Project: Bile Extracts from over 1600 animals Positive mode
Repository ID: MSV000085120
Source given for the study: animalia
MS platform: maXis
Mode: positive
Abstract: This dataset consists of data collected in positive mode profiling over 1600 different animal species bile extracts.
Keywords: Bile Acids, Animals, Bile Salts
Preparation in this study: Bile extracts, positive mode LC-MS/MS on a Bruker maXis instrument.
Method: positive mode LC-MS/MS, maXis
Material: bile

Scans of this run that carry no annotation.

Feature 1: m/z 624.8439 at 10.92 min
134.995,5.4
158.965,22.9
200.956,15.5
204.974,6.5
216.926,19.9
226.896,5.3
226.951,22.4
331.954,6.9
455.988,5.9
477.950,6.1
477.999,4.9
539.945,7.7
540.000,14.6
541.025,5.1
621.927,6.6
622.029,100.0
623.010,15.8

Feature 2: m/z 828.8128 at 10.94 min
158.962,15.6
161.005,4.7
198.957,4.7
200.939,9.2
216.924,33.0
218.901,4.5
226.829,5.4
226.876,6.2
226.949,100.0
227.957,5.6
243.946,4.7
270.962,11.6
270.984,9.6
280.888,4.5
282.975,4.7
294.941,10.3
299.062,4.5
314.993,7.1
331.796,4.9
336.910,7.6
352.917,11.0
354.899,5.4
362.792,4.9
362.931,8.7
404.920,4.7
420.832,4.7
420.882,8.5
430.911,9.7
540.958,5.6
568.920,4.7
591.949,5.0
692.623,5.1
826.641,4.6

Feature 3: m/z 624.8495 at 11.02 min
135.004,8.4
158.963,12.4
216.922,15.7
218.923,7.6
226.947,21.4
269.937,5.9
270.986,8.2
311.278,7.5
413.975,5.5
455.990,4.8
477.985,15.6
540.015,15.8
558.025,5.8
622.032,100.0
623.047,15.2

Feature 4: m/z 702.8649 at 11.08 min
158.965,32.9
226.950,100.0
227.957,6.7
294.933,4.8
362.929,12.8

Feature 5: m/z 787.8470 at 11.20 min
132.985,5.1
135.004,7.0
146.979,4.8
147.069,4.8
158.962,10.9
175.958,5.7
176.071,4.6
184.076,9.2
226.950,100.0
227.959,12.1
242.910,8.2
243.948,19.5
244.984,17.7
270.975,16.9
281.951,4.6
310.923,6.9
312.032,8.8
312.997,5.8
314.977,6.2
316.972,5.7
329.236,5.4
332.872,4.6
336.936,6.0
362.930,15.5
380.953,12.5
382.996,4.8
430.904,5.4
460.885,6.0
505.317,4.6
515.963,5.0

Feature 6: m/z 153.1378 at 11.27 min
96.078,7.9
97.084,4.6
111.091,11.4
125.109,8.2
153.135,100.0

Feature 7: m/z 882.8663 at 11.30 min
134.971,7.4
135.005,15.5
158.971,15.3
176.065,4.6
200.952,33.1
201.958,5.3
204.993,4.7
226.953,49.1
229.003,5.1
244.953,6.6
268.967,6.6
269.993,9.5
270.857,5.0
270.976,100.0
271.984,7.1
336.906,5.1
338.960,13.1
362.923,17.8
404.912,13.4
406.900,4.7
406.966,15.5
411.980,4.4
422.942,4.9
430.911,9.0
474.944,6.2
573.360,4.1

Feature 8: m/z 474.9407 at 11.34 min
134.023,7.6
135.002,100.0
136.004,10.8
200.950,10.3
202.991,7.7
270.966,6.6
273.147,5.3
473.334,12.3
473.414,6.2

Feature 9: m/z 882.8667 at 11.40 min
134.974,9.7
135.004,27.8
158.927,4.2
158.965,11.9
200.955,27.7
226.873,4.7
226.950,60.6
228.998,7.8
256.958,6.1
268.931,4.3
270.978,100.0
294.942,11.2
315.002,4.2
336.906,12.1
362.918,10.1
380.947,5.2
404.918,6.6
406.904,5.3
406.952,21.2
430.912,6.3
431.918,4.8
472.867,6.6
472.912,5.2
474.944,11.0
542.922,5.8
566.891,4.2
610.917,6.0

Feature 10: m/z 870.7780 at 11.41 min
135.002,5.5
158.971,10.7
200.949,10.2
202.016,4.1
226.951,100.0
227.958,9.8
270.950,5.8
270.986,10.0
271.978,4.5
294.937,7.3
301.221,4.6
311.015,4.8
312.036,4.8
315.006,5.4
324.892,5.0
336.927,4.8
362.879,4.8
362.929,25.4
392.868,4.8
404.850,4.2
420.871,4.3
430.913,28.2
432.912,4.6
461.203,4.7
473.146,5.4
702.819,6.7
867.874,4.5

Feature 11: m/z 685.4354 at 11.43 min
134.991,9.7
158.962,8.1
200.953,7.5
226.954,12.0
276.942,7.1
479.025,6.3
518.944,5.2
683.444,5.1
685.433,100.0

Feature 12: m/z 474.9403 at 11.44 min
132.984,5.1
134.018,9.4
134.978,5.2
135.002,100.0
156.982,4.8
200.946,12.9
202.988,7.1
203.068,5.3
203.992,5.2
225.011,4.9
270.976,9.3
473.313,12.2
473.352,5.9

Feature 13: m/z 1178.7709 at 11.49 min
158.965,17.2
226.950,100.0
227.954,7.6
255.951,5.5
270.977,9.1
294.914,6.0
294.939,8.5
362.925,36.3
404.912,5.9
421.231,6.4
430.912,58.2
431.910,6.0
498.845,6.2
498.904,33.5
499.903,9.2
500.940,6.0
502.933,5.5
507.119,7.1
508.879,9.1
566.798,10.9
566.892,39.6
567.899,10.1
634.820,5.4
634.881,18.9
635.875,7.4
702.563,5.8
702.859,21.2
704.836,6.0
770.781,6.3
770.837,11.4
906.835,8.6
907.822,5.4

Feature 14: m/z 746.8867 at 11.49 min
132.980,6.7
134.983,6.5
135.001,39.5
136.000,4.8
158.965,16.7
200.915,7.5
200.952,45.5
202.988,7.7
222.977,6.9
226.953,25.2
227.958,5.7
267.884,5.0
268.941,6.8
269.991,7.1
270.977,100.0
271.992,8.2
294.934,4.4
336.917,19.2
338.965,5.9
404.915,7.2
406.922,4.6
406.960,6.9
413.238,6.9
430.874,4.4
472.890,6.0
657.601,5.0
676.610,4.8
709.383,15.1

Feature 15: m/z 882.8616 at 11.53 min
135.004,28.0
158.962,10.9
200.922,5.8
200.950,37.0
226.914,7.6
226.952,57.3
244.050,5.5
268.933,11.4
269.984,6.1
270.973,100.0
271.980,9.9
272.989,7.2
294.933,10.3
336.928,14.0
342.048,5.2
362.916,9.7
363.005,6.9
404.889,13.6
404.925,10.8
406.951,24.1
430.916,13.2
472.903,7.5
474.935,18.0
475.927,5.0
485.162,6.3
498.919,7.5
520.392,5.2
540.876,6.5
542.932,10.2
676.597,5.4

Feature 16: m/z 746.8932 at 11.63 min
134.027,5.5
135.002,30.0
137.011,8.1
158.965,14.2
200.914,6.5
200.953,62.0
201.954,7.4
202.993,6.3
226.955,60.3
227.964,6.8
268.985,5.5
269.995,15.3
270.979,100.0
336.912,15.6
336.991,6.0
338.968,9.6
404.909,7.8
406.945,16.9
474.940,5.3
676.595,5.5
709.387,9.6
743.587,5.7

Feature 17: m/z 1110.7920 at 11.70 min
119.968,5.1
135.004,7.3
158.963,14.1
200.938,6.4
226.950,100.0
270.979,9.7
294.934,12.1
354.982,4.8
362.925,59.6
363.914,4.8
383.061,4.3
404.916,5.3
430.913,96.9
431.896,14.7
437.162,4.4
437.190,6.7
438.977,5.4
472.898,6.4
498.822,11.6
498.897,50.9
499.877,7.0
500.900,10.8
566.797,5.5
566.883,22.0
634.673,4.3
634.860,16.6
636.877,4.9
657.971,4.5
678.901,4.6
702.771,5.4
702.870,14.3
752.822,4.2
770.810,6.8
771.826,4.7

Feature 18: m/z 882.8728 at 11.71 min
134.023,5.3
135.002,15.2
158.967,8.4
200.949,22.0
200.980,5.2
202.988,6.7
217.046,7.2
226.918,7.6
226.950,35.8
243.937,7.4
247.016,6.5
258.963,5.1
269.996,9.6
270.977,100.0
280.996,5.3
294.938,8.4
304.969,6.6
311.924,6.1
319.973,4.8
336.931,14.1
339.985,7.2
362.873,4.8
362.917,9.5
390.802,5.0
404.903,10.4
406.944,17.7
430.909,8.0
472.866,7.4
474.935,17.2
544.919,4.8
608.902,6.6

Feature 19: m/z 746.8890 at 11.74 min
107.971,5.4
135.004,78.6
158.016,5.2
158.965,10.6
170.038,5.4
200.951,57.4
226.951,64.0
269.991,9.5
270.975,100.0
290.984,6.2
336.925,24.7
342.059,8.8
362.915,7.1
404.881,10.1
406.951,7.1
430.926,5.2
479.032,5.9

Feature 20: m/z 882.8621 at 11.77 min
135.008,9.6
158.968,10.7
162.044,6.8
200.915,4.4
200.946,21.5
202.999,5.0
226.951,41.2
243.943,4.3
268.968,5.6
269.980,4.0
270.935,8.5
270.977,100.0
271.968,4.9
294.932,5.0
336.929,11.3
338.974,7.3
362.926,12.8
404.918,9.1
406.949,17.2
430.909,4.9
430.937,4.5
442.940,4.0
474.920,9.2
474.958,18.2
496.874,4.2
566.890,4.6

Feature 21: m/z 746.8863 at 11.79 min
135.002,73.2
158.965,13.6
200.953,61.4
226.951,35.3
268.968,7.8
269.986,10.9
270.884,6.6
270.930,9.7
270.975,100.0
271.979,6.5
297.961,5.6
336.875,6.5
336.927,10.0
336.989,7.4
339.914,6.0
362.918,11.9
369.160,5.5
404.932,6.0
406.942,6.1
448.992,5.7
494.898,5.6
709.377,11.1

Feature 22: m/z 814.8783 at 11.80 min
134.017,8.9
134.999,30.3
158.965,10.3
184.077,12.9
200.900,5.5
200.922,11.0
200.951,46.7
226.954,61.7
265.178,6.2
268.948,5.6
269.991,11.9
270.978,100.0
271.855,5.6
293.996,5.5
294.937,9.7
336.928,13.3
338.975,11.0
340.944,6.4
362.906,11.8
365.019,5.6
406.961,15.4
430.879,6.5
451.981,6.8
474.927,9.7
616.171,5.9
684.963,5.4

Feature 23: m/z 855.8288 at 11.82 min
134.997,9.2
158.943,8.6
158.967,41.7
175.044,5.0
200.945,9.2
226.952,100.0
243.003,5.9
243.943,8.6
246.951,5.9
270.985,17.0
284.959,5.1
311.920,8.1
312.025,15.9
315.011,5.1
362.913,22.9
379.910,6.0
430.798,5.6
430.892,9.0
431.918,5.0
447.879,9.4
447.923,8.3
448.937,5.1
498.897,7.8

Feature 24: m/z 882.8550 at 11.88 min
135.004,26.3
136.010,6.6
158.962,12.4
176.066,5.8
200.951,24.6
204.065,5.7
226.890,7.8
226.951,80.5
227.958,6.0
243.944,8.4
270.899,7.5
270.978,100.0
271.981,10.3
272.032,6.0
294.943,10.9
336.929,12.3
343.219,6.0
362.933,13.9
404.932,8.0
406.944,13.9
407.004,6.3
430.877,5.6
472.907,6.0
474.907,6.9
474.934,9.4
475.932,6.9
540.913,6.0
542.935,6.8
562.900,6.1
674.098,5.6

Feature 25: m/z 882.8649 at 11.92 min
134.019,6.1
134.983,7.8
135.001,15.9
158.965,13.0
162.039,7.7
200.951,21.6
202.986,8.8
204.987,5.1
226.946,62.2
243.950,7.4
268.944,5.1
268.989,5.9
269.964,7.2
269.988,7.9
270.977,100.0
271.982,16.0
292.956,5.0
294.944,7.8
336.932,16.4
338.973,7.2
339.985,6.0
362.913,9.1
386.942,4.9
404.912,11.6
406.951,25.1
430.902,12.1
446.957,4.8
456.992,5.3
472.883,5.0
474.913,17.5
474.951,20.5
678.909,5.6
812.613,5.2
815.415,5.1

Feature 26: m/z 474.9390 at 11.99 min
134.016,15.4
135.003,100.0
200.955,17.1
202.991,8.2
270.970,7.0
295.057,4.9

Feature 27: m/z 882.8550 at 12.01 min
135.002,27.4
158.949,8.1
176.041,5.7
200.954,27.3
226.951,63.8
270.976,100.0
276.950,4.8
305.027,4.1
315.005,6.0
336.915,11.6
336.938,14.5
362.925,18.8
392.880,4.3
404.909,8.7
406.944,11.3
472.903,7.7
474.927,4.4
474.955,6.2
477.941,4.7
498.893,4.4
610.933,5.2

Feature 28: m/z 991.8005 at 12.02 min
135.004,16.3
158.939,7.3
158.966,29.3
174.998,5.6
175.036,6.5
176.071,9.1
226.951,100.0
227.948,6.2
243.944,7.5
244.979,7.5
267.056,8.4
270.970,15.8
294.920,9.0
311.927,10.5
312.037,12.5
312.981,7.0
315.006,10.0
336.909,9.6
362.896,13.5
362.920,18.9
430.919,16.3
432.943,7.7
447.903,8.7
448.901,6.5
448.946,6.0
498.888,7.2
498.919,8.2
515.862,6.1
542.911,6.5
566.884,9.3
583.867,8.4
651.878,5.6
987.221,8.9
987.776,6.4
988.200,9.0
989.217,8.5

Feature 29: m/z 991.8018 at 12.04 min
107.970,7.8
135.000,8.5
158.966,11.2
216.919,4.5
226.955,100.0
243.943,15.4
270.976,15.4
294.929,8.1
308.018,6.3
310.990,6.0
311.938,6.2
312.925,6.2
314.964,4.4
362.898,8.7
362.925,21.1
363.940,5.1
375.871,4.9
379.915,16.8
415.245,4.6
420.862,4.5
430.913,18.3
444.915,4.5
447.895,9.7
448.922,9.7
472.906,6.6
498.875,5.1
514.926,4.5
515.894,4.6
515.979,7.4
516.917,6.5
566.887,7.6
583.885,6.4
589.821,4.4
719.852,7.5
787.820,6.5
988.192,6.5

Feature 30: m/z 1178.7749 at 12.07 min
135.003,12.2
158.967,16.9
198.941,5.4
226.921,12.2
226.954,100.0
270.981,14.5
272.026,5.4
294.938,15.1
362.869,7.0
362.926,46.4
382.069,5.4
404.917,9.5
430.838,7.7
430.909,57.2
463.171,5.7
498.898,46.7
499.892,7.2
566.882,39.4
568.818,5.8
579.847,5.7
608.875,6.7
634.870,20.0
635.886,9.9
666.921,5.9
692.950,5.6
702.831,20.2
702.872,10.3
703.815,5.5
703.871,5.6
770.771,7.7
770.841,14.5
771.870,7.4
787.855,5.4
835.725,5.7
838.860,7.0
1042.762,5.4

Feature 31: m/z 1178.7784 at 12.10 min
158.961,14.2
159.966,7.4
200.960,7.5
216.924,6.7
226.949,100.0
229.771,7.4
243.940,9.2
270.986,11.1
277.057,5.9
294.937,20.7
298.029,6.1
362.929,44.8
369.187,5.9
404.904,5.8
430.913,71.3
447.872,8.9
461.144,5.4
462.856,6.1
468.199,6.5
488.951,5.4
498.843,5.9
498.887,31.1
500.987,5.8
504.265,6.2
566.882,23.3
603.985,6.1
608.860,8.1
634.864,24.4
634.904,18.5
636.880,6.2
702.843,14.2
770.864,8.1
838.861,9.0

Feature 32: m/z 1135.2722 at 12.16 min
104.105,3.5
146.983,4.7
158.959,13.5
200.962,7.1
226.949,44.9
294.933,7.7
352.893,7.2
362.927,8.3
379.928,4.3
404.939,3.7
420.881,6.2
430.876,3.8
430.910,4.8
442.003,4.0
453.847,3.6
453.888,4.3
498.889,6.3
651.871,3.5
661.758,3.7
676.865,4.0
692.843,3.7
770.792,3.7
796.654,3.4
1132.872,3.8
1132.923,5.1
1133.025,5.6
1133.145,7.4
1133.271,85.3
1135.269,100.0

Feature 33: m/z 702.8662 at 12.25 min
158.965,23.0
226.952,100.0
362.925,11.2
430.914,6.4

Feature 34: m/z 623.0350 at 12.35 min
125.992,5.6
158.968,6.2
200.952,7.3
216.941,5.3
280.901,8.4
282.883,5.3
287.947,8.2
289.947,11.6
289.991,5.7
290.930,7.8
292.940,5.4
307.942,5.7
329.968,8.2
331.958,7.1
349.958,5.4
351.962,11.0
353.958,7.3
391.968,8.6
393.969,33.5
395.972,5.7
413.964,18.4
415.955,12.2
455.922,7.8
455.987,18.2
457.983,9.5
475.954,13.9
475.992,16.2
477.902,6.0
477.979,32.4
478.987,5.6
539.911,8.3
540.004,100.0
541.008,14.0
558.022,38.6
602.039,5.4
623.032,82.4

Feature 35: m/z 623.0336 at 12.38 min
266.923,4.6
287.950,5.8
290.013,4.8
329.953,6.3
331.947,9.6
351.943,5.9
373.964,5.4
393.974,19.7
413.982,14.7
415.973,13.0
455.989,13.7
456.995,4.1
457.988,7.7
475.991,20.0
477.990,40.2
478.956,4.5
539.908,8.7
540.006,100.0
541.009,15.6
558.017,26.6
623.032,82.2

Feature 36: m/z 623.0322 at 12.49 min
125.991,4.3
168.004,4.4
204.973,6.4
269.934,4.2
287.946,4.6
289.945,6.9
291.942,4.4
311.949,4.0
329.961,4.7
331.957,9.6
333.954,5.7
351.959,11.3
353.952,5.2
393.974,20.5
395.956,4.3
413.976,11.5
415.971,13.0
455.989,19.4
457.982,7.9
475.986,15.5
477.988,38.7
478.992,6.4
540.006,100.0
541.003,8.9
558.016,30.7
623.033,96.2

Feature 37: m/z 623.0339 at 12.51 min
125.992,4.3
269.938,7.3
274.934,4.0
289.935,6.5
290.928,4.1
291.939,4.5
329.959,5.1
331.952,15.2
351.961,9.0
353.951,6.3
373.963,7.2
393.968,20.3
395.967,4.4
413.977,13.5
415.973,12.4
455.990,20.3
457.977,4.3
475.997,24.0
477.992,35.4
478.975,4.6
540.006,100.0
541.006,12.0
558.017,32.1
559.021,5.1
623.032,92.4

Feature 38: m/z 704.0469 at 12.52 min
184.069,12.2
266.909,5.2
303.812,4.6
344.865,4.6
395.989,4.3
431.863,4.8
457.753,5.0
460.768,4.7
570.715,4.6
601.965,4.8
602.022,4.9
622.021,5.2
644.013,100.0
644.990,12.8
645.021,13.8

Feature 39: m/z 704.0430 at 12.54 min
184.043,8.3
184.070,19.0
185.074,8.3
222.087,6.1
224.939,5.3
361.359,5.0
540.527,5.4
622.036,9.1
643.831,9.9
644.014,100.0
645.026,10.4
646.968,5.0

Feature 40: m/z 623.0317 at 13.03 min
269.935,4.4
287.945,5.2
289.943,7.5
329.964,4.8
331.953,13.1
351.961,7.5
393.970,23.1
413.978,11.7
415.972,14.3
455.986,18.4
457.984,8.3
475.996,22.3
477.989,39.6
540.006,100.0
541.012,10.6
558.020,34.1
623.032,97.6
